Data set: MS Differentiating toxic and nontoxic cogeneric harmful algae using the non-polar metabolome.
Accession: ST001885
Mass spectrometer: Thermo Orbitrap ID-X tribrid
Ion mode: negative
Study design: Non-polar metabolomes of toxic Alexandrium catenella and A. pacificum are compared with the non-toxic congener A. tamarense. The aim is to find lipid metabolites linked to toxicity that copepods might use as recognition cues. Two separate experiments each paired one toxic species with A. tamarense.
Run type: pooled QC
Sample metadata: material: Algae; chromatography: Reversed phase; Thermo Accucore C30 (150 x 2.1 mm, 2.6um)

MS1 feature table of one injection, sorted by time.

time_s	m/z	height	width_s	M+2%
170	481.427	4.7e5	4	-
170	961.605	3.9e5	3	-
170	967.666	2.8e5	3	-
170	634.469	2.4e5	4	-
170	767.451	2.1e5	7	-
170	757.465	1.9e5	4	-
170	825.472	1.7e5	13	-
170	451.416	1.4e5	4	-
170	727.500	1.3e5	5	-
170	1771.034	3.3e5	3	-
170	602.446	1.5e5	5	-
170	677.572	1.5e5	9	-
171	765.486	4.2e5	8	-
171	931.689	3.5e5	5	-
171	563.504	2.8e5	9	-
171	1357.917	2.3e5	2	-
171	641.417	1.6e5	7	-
171	522.462	1.5e5	4	-
171	957.559	5.5e5	4	-
171	425.364	5.0e5	6	-
171	1535.956	1.8e5	4	-
172	1726.042	5.7e5	4	-
172	911.586	4.1e5	5	-
172	1728.048	4.0e5	4	-
172	861.482	2.8e5	4	-
172	1117.542	2.5e5	6	-
172	820.123	2.0e5	4	-
172	806.917	1.8e5	4	-
172	275.202	1.5e5	3	-
172	505.333	1.5e5	7	-
172	830.470	7.8e5	5	-
172	1916.122	7.0e5	3	61
172	724.501	1.6e5	7	-
172	1783.993	1.3e5	4	-
173	563.431	3.0e5	6	-
173	1008.579	2.5e5	4	-
173	767.463	2.5e5	4	-
173	868.486	2.1e5	4	-
173	459.327	1.8e5	6	-
174	911.499	7.6e5	4	18
174	682.490	6.7e5	3	-
174	1072.556	6.2e5	8	-
174	767.474	6.2e5	4	-
174	680.511	5.0e5	4	-
174	958.562	4.8e5	4	-
174	1727.047	4.8e5	4	-
174	580.339	4.6e5	4	-
174	957.543	3.1e5	4	-
174	703.456	2.7e5	7	-
174	862.487	2.5e5	5	-
174	912.589	2.4e5	6	-
174	841.474	2.0e5	3	-
174	925.463	2.0e5	4	-
174	747.484	6.3e5	7	-
174	761.488	3.9e5	4	-
174	521.459	3.6e5	9	-
174	724.488	3.3e5	5	-
174	610.513	2.4e5	6	-
174	667.552	2.4e5	7	-
174	595.530	1.8e5	12	-
174	834.490	1.7e5	4	-
174	853.457	1.4e5	2	-
175	637.386	7.7e5	4	-
175	1027.564	7.4e5	3	-
175	803.197	5.5e5	3	-
175	950.601	4.0e5	4	-
175	637.541	3.8e5	9	-
175	589.447	2.7e5	4	-
175	466.399	2.2e5	5	-
175	680.474	2.1e5	4	-
175	597.510	2.1e5	4	-
175	723.578	2.0e5	28	-
175	565.520	1.8e5	5	-
175	443.248	1.7e5	5	-
175	533.459	1.5e5	9	-
175	636.528	1.4e5	5	-
175	1529.935	1.3e5	3	-
175	1765.951	1.2e5	4	-
175	663.448	6.3e5	6	-
175	861.593	3.3e5	4	-
175	715.479	2.1e5	6	-
175	596.497	1.9e5	9	-
175	611.525	1.9e5	10	-
175	695.547	1.9e5	5	-
175	669.437	1.7e5	3	-
175	612.529	1.6e5	2	-
175	1721.019	1.3e5	2	-
175	579.463	1.2e5	9	-
175	218.989	1.2e5	14	-
176	723.484	6.0e5	6	-
176	487.395	2.5e5	3	-
176	625.504	2.3e5	4	-
176	927.533	1.8e5	2	-
176	655.413	1.6e5	4	-
176	482.430	1.4e5	7	-
176	887.499	1.3e5	4	-
176	701.440	1.2e5	9	-
176	787.467	5.1e5	4	-
176	867.559	3.7e5	5	-
176	299.099	2.4e5	10	-
176	159.975	1.8e5	6	-
176	895.590	1.8e5	5	-
176	1212.916	1.5e5	19	-
176	770.543	1.4e5	4	-
176	511.438	1.3e5	17	-
177	898.627	7.6e5	3	17
177	823.569	6.7e5	4	15
177	778.457	3.7e5	4	-
177	1047.551	2.2e5	3	-
177	689.500	1.7e5	5	-
177	463.416	1.4e5	3	-
177	547.475	1.4e5	6	-
177	794.488	1.4e5	7	-
177	453.359	1.3e5	4	-
177	623.452	3.3e5	3	-
177	403.346	3.1e5	4	-
177	577.483	2.7e5	8	-
177	903.473	2.5e5	3	-
177	467.448	2.4e5	8	-
177	781.752	2.4e5	3	-
177	527.353	2.1e5	3	-
177	732.467	2.1e5	3	-
177	1002.689	2.1e5	4	-
177	654.451	1.8e5	3	-
177	667.479	1.5e5	7	-
177	481.363	1.5e5	2	-
177	695.583	1.4e5	7	-
177	409.369	1.3e5	7	-
177	323.013	1.3e5	6	-
177	525.417	1.2e5	6	-
177	637.505	1.2e5	7	-
178	425.364	7.5e5	8	-
178	806.564	7.1e5	3	-
178	1255.670	5.3e5	4	24
178	579.499	4.8e5	7	-
178	705.429	4.3e5	3	38
178	462.359	4.1e5	6	-
178	565.447	3.1e5	4	-
178	764.532	2.4e5	3	-
178	696.514	2.1e5	8	-
178	727.418	2.0e5	4	-
178	679.396	1.6e5	6	-
178	881.575	1.5e5	4	-
178	712.501	1.5e5	3	-
178	780.470	1.4e5	3	-
178	894.551	1.3e5	8	-
179	664.479	5.3e5	5	-
179	883.483	4.2e5	3	-
179	667.396	2.3e5	3	-
179	867.493	1.5e5	4	-
179	692.482	1.3e5	7	-
179	765.496	1.3e5	3	-
179	696.506	6.3e5	4	-
179	814.548	4.0e5	4	-
179	668.511	3.9e5	4	-
179	827.496	3.1e5	4	-
179	1609.993	2.4e5	3	54
179	497.422	1.7e5	6	-
179	926.601	1.6e5	3	-
179	913.601	1.2e5	7	-
180	618.458	4.5e5	4	-
180	856.485	2.6e5	3	-
180	591.463	1.4e5	4	-
180	796.558	1.4e5	7	-
180	465.396	5.3e5	10	-
180	695.510	5.3e5	7	-
180	691.479	3.0e5	7	-
180	793.490	2.1e5	3	-
180	1824.078	1.8e5	3	-
180	301.217	1.4e5	3	-
180	865.492	1.3e5	3	-
181	1732.014	7.1e5	3	74
181	835.501	2.7e5	4	-
181	170.833	2.5e5	3	-
181	828.518	2.4e5	4	-
181	173.436	1.9e5	3	-
181	168.836	1.9e5	3	-
181	346.177	1.8e5	3	-
181	172.830	1.7e5	2	-
181	651.484	1.5e5	5	-
181	779.467	1.4e5	4	-
181	629.455	1.4e5	4	-
181	765.589	1.3e5	9	-
181	195.811	8.3e5	3	-
181	851.495	6.7e5	4	17
181	1631.981	6.3e5	3	-
181	741.495	5.1e5	5	-
181	940.513	4.5e5	4	-
181	967.665	2.5e5	6	37
181	941.516	1.9e5	3	-
181	1005.502	1.8e5	4	-
181	589.447	1.6e5	3	-
181	1676.980	1.4e5	3	-
182	1531.950	2.8e5	3	69
182	539.506	1.4e5	12	-
182	383.353	4.4e5	6	-
182	1771.114	2.0e5	3	-
182	771.485	1.7e5	3	-
183	619.530	2.3e5	8	-
183	805.439	1.8e5	3	-
183	931.689	3.5e5	4	-
183	966.588	1.3e5	3	-
184	837.585	4.2e5	4	-
184	897.570	2.8e5	7	-
184	1044.603	1.3e5	3	-
185	764.436	5.3e5	3	28
185	505.333	5.3e5	5	-
185	781.478	3.4e5	3	-
185	802.548	3.1e5	4	-
185	883.483	2.8e5	3	-
185	842.564	2.5e5	3	-
185	814.531	1.8e5	4	-
185	355.019	1.6e5	8	-
185	641.463	1.5e5	8	-
185	550.413	1.4e5	3	-
185	797.452	1.4e5	2	-
185	667.396	1.3e5	3	-
185	567.499	5.5e5	10	-
185	651.557	3.5e5	20	-
185	704.495	3.2e5	4	-
185	673.468	3.0e5	6	-
185	937.534	3.0e5	3	-
185	725.439	2.7e5	4	-
185	792.473	2.4e5	3	-
185	668.466	2.4e5	2	-
185	502.355	2.2e5	4	-
185	693.567	1.7e5	7	-
185	741.434	1.7e5	3	-
185	499.320	1.6e5	2	-
185	159.975	1.6e5	3	-
185	619.436	1.6e5	3	-
185	672.497	1.5e5	6	-
185	621.390	1.3e5	3	-
186	479.448	7.1e5	3	-
186	702.472	2.2e5	3	-
186	1688.097	1.3e5	3	-
186	858.501	5.0e5	3	28
186	1543.056	4.5e5	3	41
186	283.265	2.7e5	4	-
186	481.463	2.1e5	3	-
186	855.595	2.1e5	4	-
186	1401.979	1.6e5	2	-
186	419.032	1.2e5	20	-
187	669.404	6.8e5	4	-
187	760.454	6.5e5	4	16
187	791.511	3.5e5	8	-
187	896.517	3.3e5	3	-
187	259.002	1.9e5	5	-
187	744.460	1.6e5	3	-
187	953.494	1.5e5	3	-
187	848.501	1.5e5	3	-
187	648.484	1.5e5	6	-
187	834.607	1.3e5	3	-
187	749.569	1.3e5	4	-
187	1673.099	6.0e5	4	70
187	669.452	3.7e5	5	-
187	795.506	1.7e5	4	-
187	685.443	1.6e5	3	-
187	471.400	1.3e5	3	-
187	455.014	1.2e5	16	-
188	703.456	2.5e5	7	32
188	834.483	2.5e5	4	-
188	1253.773	1.6e5	5	-
188	944.572	1.3e5	4	-
188	768.527	4.1e5	5	-
188	763.389	2.2e5	4	-
188	625.541	1.3e5	12	-
189	593.405	8.1e5	4	22
189	939.530	7.1e5	4	23
189	741.472	5.3e5	4	-
189	1055.596	3.8e5	4	-
189	662.446	2.2e5	5	-
189	1031.595	1.6e5	5	-
189	1131.667	1.4e5	4	-
189	598.432	1.3e5	4	-
189	398.372	1.2e5	6	-
190	1559.981	7.0e5	3	53
190	673.468	3.8e5	4	-
190	574.414	3.2e5	4	-
190	665.572	2.3e5	7	-
190	729.471	2.1e5	6	-
190	1595.056	2.1e5	2	-
190	607.567	2.0e5	8	-
190	677.572	1.4e5	18	-
190	663.557	1.4e5	6	-
190	920.647	1.3e5	4	-
190	707.546	1.3e5	3	-
190	538.376	1.3e5	4	-
190	741.495	7.4e5	5	10
190	766.547	6.6e5	4	-
190	199.805	6.5e5	3	-
190	663.448	4.4e5	8	-
190	692.421	3.5e5	3	-
190	686.477	3.4e5	4	44
190	493.427	3.3e5	4	-
190	680.511	2.9e5	3	-
190	641.478	2.6e5	3	-
190	696.542	2.6e5	6	-
190	581.515	2.4e5	4	-
190	409.311	2.3e5	3	-
190	293.176	2.2e5	3	-
190	170.833	2.1e5	2	-
190	950.530	2.1e5	3	-
190	728.459	2.1e5	3	-
190	172.830	2.0e5	2	-
190	635.562	2.0e5	4	-
190	707.583	1.9e5	9	-
190	168.836	1.9e5	2	-
190	619.530	1.8e5	4	-
190	423.385	1.8e5	7	-
190	1584.986	1.6e5	2	-
190	619.436	1.4e5	2	-
190	985.519	1.4e5	2	-
190	717.495	1.4e5	5	-
190	610.513	1.3e5	4	-
190	863.499	1.3e5	7	-
190	622.549	1.3e5	6	-
190	733.599	1.3e5	4	-
190	523.438	1.3e5	4	-
190	201.802	1.2e5	2	-
191	831.455	6.3e5	3	13
191	439.380	5.2e5	5	-
191	1527.942	4.8e5	3	38
191	711.505	4.7e5	4	-
191	579.499	4.6e5	5	-
191	453.395	4.2e5	5	-
191	397.369	3.7e5	6	-
191	549.490	3.5e5	7	-
191	767.469	2.6e5	4	-
191	411.384	2.6e5	4	-
191	481.427	2.5e5	4	-
191	879.503	2.3e5	3	-
191	480.451	2.3e5	4	-
191	955.564	2.0e5	3	-
191	679.552	1.8e5	3	-
191	911.585	1.8e5	3	-
191	551.506	1.7e5	5	-
191	495.370	1.7e5	2	-
191	691.588	1.5e5	6	-
191	733.573	1.5e5	4	-
191	485.433	1.5e5	4	-
191	509.422	1.3e5	3	-
191	665.463	8.3e5	5	-
191	839.564	6.9e5	7	-
191	1535.981	4.6e5	3	55
191	563.504	2.2e5	4	-
191	887.532	1.9e5	3	-
191	577.483	1.9e5	4	-
191	605.551	1.4e5	4	-
192	807.483	3.9e5	3	32
192	479.411	3.3e5	13	-
192	600.430	2.2e5	4	-
192	231.932	1.7e5	5	-
192	931.489	1.4e5	2	-
192	1591.029	1.3e5	2	-
192	885.499	5.0e5	3	-
192	1635.064	3.6e5	3	59
192	1143.634	3.1e5	5	28
192	981.580	2.5e5	4	-
192	1111.589	1.4e5	3	-
193	1689.109	4.7e5	3	54
193	239.060	1.5e5	3	-
193	765.480	4.4e5	2	-
193	691.479	3.4e5	8	-
193	1915.197	2.4e5	4	66
193	931.688	1.5e5	3	-
194	788.486	3.0e5	4	-
194	459.327	2.1e5	3	-
194	741.434	1.5e5	7	-
194	731.558	1.5e5	3	-
194	649.468	1.3e5	4	-
194	637.577	1.3e5	9	-
195	984.583	6.6e5	4	21
195	906.567	5.7e5	4	28
195	856.559	2.5e5	3	-
195	772.558	1.6e5	4	-
195	505.333	1.2e5	3	-
195	565.520	3.5e5	4	-
195	753.471	1.8e5	7	-
195	828.548	1.6e5	3	-
197	806.536	7.1e5	6	42
197	743.511	3.3e5	7	-
197	791.488	3.2e5	6	-
197	644.474	2.7e5	4	-
197	756.542	2.8e5	4	23
197	756.527	2.1e5	5	31
198	1639.095	3.3e5	4	66
198	790.548	2.1e5	5	-
198	718.511	6.9e5	5	12
198	1422.993	3.4e5	4	56
198	691.455	1.8e5	6	-
199	839.498	5.2e5	6	-
199	650.500	2.4e5	5	-
199	831.537	1.9e5	4	-
199	1656.118	1.4e5	4	-
199	437.023	1.2e5	10	-
200	779.487	1.7e5	7	-
200	884.551	7.9e5	7	23
200	922.561	4.6e5	4	26
200	760.558	2.1e5	5	-
